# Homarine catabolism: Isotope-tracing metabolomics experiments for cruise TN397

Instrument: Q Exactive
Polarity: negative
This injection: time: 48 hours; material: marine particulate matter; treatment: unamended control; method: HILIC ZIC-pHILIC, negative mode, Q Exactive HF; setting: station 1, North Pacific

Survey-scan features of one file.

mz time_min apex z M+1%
110.037 23.36 4.1e4 - -
61.027 23.37 9.1e4 - -
83.032 23.37 5.3e4 - -
111.019 23.39 4.6e5 - -
61.017 23.39 2.2e5 - -
161.083 23.39 6.6e4 - -
230.068 23.39 3.7e4 - -
124.051 23.40 4.3e5 - -
96.032 23.40 4.8e4 - -
96.008 23.42 3.7e5 - -
150.959 23.42 9.1e4 - -
163.051 23.42 6.0e4 - -
220.084 23.42 5.1e4 - -
199.062 23.42 5.0e4 - -
172.007 23.42 4.3e4 - -
164.057 23.42 3.7e4 - -
194.057 23.43 5.5e4 - -
99.044 23.43 4.3e4 - -
183.067 23.43 3.8e4 - -
61.036 23.45 9.3e4 - -
156.056 23.45 5.6e4 - -
117.003 23.45 4.4e4 - -
144.019 23.45 4.2e4 - -
146.054 23.45 3.7e4 - -
117.928 23.47 4.2e4 - -
61.017 23.48 5.0e5 - -
116.928 23.48 3.2e5 - -
94.992 23.48 2.7e5 - -
181.073 23.50 4.6e4 - -
128.046 23.50 3.6e4 - -
61.027 23.53 7.6e4 - -
77.013 23.53 4.5e4 - -
113.035 23.57 3.9e5 - -
227.057 23.57 5.1e4 - -
226.906 23.57 3.7e4 - -
248.966 23.59 4.6e4 - -
121.029 23.60 2.4e5 - -
76.969 23.60 5.9e4 - -
61.002 23.64 1.7e5 - -
154.025 23.64 5.0e4 - -
